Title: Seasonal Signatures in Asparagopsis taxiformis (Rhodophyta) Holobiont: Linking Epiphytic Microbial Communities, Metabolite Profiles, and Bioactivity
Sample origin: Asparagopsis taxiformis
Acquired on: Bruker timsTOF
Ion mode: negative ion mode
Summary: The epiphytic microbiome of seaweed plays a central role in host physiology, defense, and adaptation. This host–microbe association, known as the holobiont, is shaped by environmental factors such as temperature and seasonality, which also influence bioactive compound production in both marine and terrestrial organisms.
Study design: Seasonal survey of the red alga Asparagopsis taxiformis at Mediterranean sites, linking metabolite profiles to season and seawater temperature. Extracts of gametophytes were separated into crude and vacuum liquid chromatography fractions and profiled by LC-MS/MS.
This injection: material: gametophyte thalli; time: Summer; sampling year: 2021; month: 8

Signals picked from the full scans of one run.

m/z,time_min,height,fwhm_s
540.783,0.37,1.2e3,6
178.894,0.42,4.6e3,10
176.897,0.42,4.0e3,11
256.931,0.45,5.2e3,5
258.928,0.45,4.6e3,7
240.918,0.45,3.2e3,7
342.847,0.49,5.1e3,9
282.736,0.49,4.9e3,7
254.916,0.49,4.6e3,9
160.922,0.49,4.4e3,7
142.999,0.49,4.4e3,9
198.887,0.49,4.1e3,9
346.843,0.49,4.1e3,7
196.889,0.49,3.3e3,10
192.915,0.49,2.2e3,7
538.664,0.51,5.0e3,5
127.040,0.51,4.9e3,8
101.024,0.51,4.8e3,9
412.685,0.51,4.6e3,7
166.999,0.51,4.4e3,10
416.682,0.51,4.4e3,7
416.783,0.51,4.3e3,5
111.045,0.51,4.2e3,10
344.780,0.51,4.1e3,8
422.777,0.51,4.1e3,7
139.005,0.51,4.1e3,9
227.020,0.51,3.7e3,9
440.794,0.51,3.6e3,7
118.999,0.51,3.5e3,9
115.040,0.51,3.3e3,8
450.771,0.51,2.9e3,10
288.836,0.51,2.7e3,9
154.998,0.51,2.7e3,7
372.823,0.51,2.6e3,9
302.851,0.51,2.5e3,7
198.878,0.54,4.8e3,6
334.726,0.54,4.6e3,12
256.826,0.54,4.2e3,6
120.910,0.54,4.0e3,11
200.875,0.54,3.9e3,7
404.784,0.54,3.7e3,8
402.786,0.54,3.5e3,7
280.803,0.54,2.2e3,11
200.838,0.58,3.8e3,13
118.912,0.58,3.6e3,12
302.785,0.58,2.6e3,14
310.943,0.59,3.4e3,31
350.735,0.63,3.2e3,7
354.846,0.66,4.5e3,18
288.738,0.66,1.2e3,9
358.842,0.68,4.8e3,18
284.741,0.68,1.2e3,11
358.822,0.70,4.6e3,24
200.057,0.70,1.4e3,11
534.670,0.72,2.6e3,20
359.824,0.72,2.0e3,23
286.740,0.73,2.2e3,20
232.847,0.73,1.6e3,18
215.849,0.75,3.0e3,17
213.851,0.75,1.7e3,16
228.851,0.75,1.5e3,24
168.030,0.77,1.2e3,9
261.838,0.78,4.3e3,16
532.673,0.78,1.9e3,19
217.847,0.78,1.7e3,11
122.968,0.78,1.6e3,19
263.836,0.80,4.3e3,17
412.852,0.80,4.0e3,31
214.894,0.82,3.0e3,19
296.895,0.82,2.2e3,27
416.848,0.86,4.5e3,27
230.849,0.86,2.8e3,27
228.932,0.86,1.6e3,20
318.877,0.87,2.6e3,28
212.896,0.87,2.3e3,28
398.843,0.87,2.1e3,36
220.900,0.87,1.7e3,22
224.918,0.89,1.7e3,14
206.950,0.89,1.6e3,22
300.867,0.94,2.0e3,25
178.894,0.94,1.8e3,25
376.861,0.94,1.7e3,28
420.825,0.94,1.6e3,24
198.918,0.96,2.7e3,45
194.947,0.98,1.3e3,12
118.952,0.98,1.1e3,6
260.893,1.01,2.0e3,27
196.895,1.01,1.4e3,14
201.026,1.16,1.7e3,23
144.965,1.22,1.2e3,8
254.876,1.22,1.1e3,5
346.739,1.34,1.1e3,17
348.738,1.44,1.2e3,8
156.943,1.49,1.7e3,59
414.808,1.51,1.3e3,10
174.993,1.61,2.7e3,73
254.876,1.68,1.2e3,29
359.824,1.71,1.5e3,15
202.988,1.73,2.7e3,66
260.893,1.82,1.4e3,7
398.842,1.87,1.0e3,7
180.842,1.94,1.4e3,7
184.823,2.13,1.2e3,12
220.900,2.14,1.6e3,10
116.951,2.16,1.1e3,12
180.842,2.21,1.3e3,25
356.844,2.25,2.4e3,69
398.842,2.28,1.4e3,18
228.932,2.28,1.2e3,9
412.852,2.37,1.5e3,15
156.943,2.43,1.4e3,5
174.841,2.50,1.3e3,13
318.877,2.52,1.3e3,8
206.950,2.62,1.4e3,42
156.943,2.67,1.2e3,13
328.879,2.69,1.4e3,21
300.867,2.86,1.5e3,74
178.844,2.90,1.5e3,94
174.841,2.98,1.1e3,11
180.842,3.02,1.2e3,13
318.877,3.07,1.5e3,35
176.905,3.12,1.2e3,8
220.900,3.16,1.7e3,105
398.843,3.22,1.7e3,57
222.915,3.28,3.4e3,227
180.842,3.40,1.3e3,15
194.906,3.43,2.8e3,163
180.827,3.45,1.1e3,20
318.878,3.65,1.4e3,8
170.845,3.77,1.3e3,7
300.867,3.79,1.3e3,13
246.927,3.81,1.8e3,20
328.880,3.82,1.7e3,98
122.025,3.88,2.6e3,26
346.847,3.98,1.2e3,12
158.944,4.00,1.5e3,21
260.893,4.01,1.9e3,140
372.823,4.06,1.7e3,15
208.062,4.13,2.2e3,25
180.842,4.15,1.2e3,7
138.020,4.25,4.9e3,19
414.751,4.29,3.3e3,45
420.187,4.31,2.6e3,6
420.676,4.31,2.4e3,44
462.669,4.32,2.0e3,30
412.753,4.32,1.6e3,33
296.824,4.32,1.3e3,25
170.845,4.34,1.3e3,7
382.896,4.36,2.2e3,16
198.918,4.36,1.2e3,4
296.760,4.37,3.4e3,54
466.665,4.39,5.0e3,31
370.861,4.39,3.8e3,14
368.862,4.39,2.0e3,9
372.858,4.39,1.5e3,11
174.841,4.39,1.2e3,12
464.667,4.43,4.6e3,32
468.663,4.44,1.8e3,28
264.909,4.46,1.9e3,62
224.916,4.46,1.9e3,110
280.047,4.46,1.4e3,7
290.767,4.48,3.4e3,59
195.103,4.48,1.7e3,16
194.906,4.48,1.5e3,8
230.811,4.48,1.3e3,8
162.960,4.49,1.7e3,74
117.929,4.49,1.4e3,32
318.762,4.58,2.4e3,43
396.741,4.58,1.2e3,19
618.626,4.67,1.3e3,5
620.624,4.67,1.3e3,5
262.938,4.68,1.6e3,6
170.845,4.70,1.4e3,15
319.155,4.72,1.7e3,8
562.666,4.73,2.3e3,13
225.114,4.73,1.6e3,6
564.664,4.73,1.4e3,10
440.861,4.73,1.3e3,54
348.939,4.75,2.0e3,8
257.140,4.75,1.8e3,6
182.989,4.75,1.3e3,16
346.941,4.77,2.1e3,10
179.035,4.77,2.0e3,9
560.668,4.77,1.5e3,9
492.760,4.79,3.0e3,7
494.759,4.79,2.7e3,8
518.677,4.79,1.6e3,6
380.745,4.79,1.5e3,4
378.747,4.79,1.4e3,6
158.944,4.79,1.1e3,6
490.763,4.80,1.4e3,4
269.140,4.84,1.8e3,14
328.723,4.85,5.2e3,17
174.841,4.85,1.3e3,27
180.827,4.87,4.3e3,198
330.721,4.87,2.9e3,15
209.155,4.87,2.7e3,8
321.172,4.89,3.6e3,13
253.145,4.89,2.2e3,18
326.726,4.91,4.4e3,18
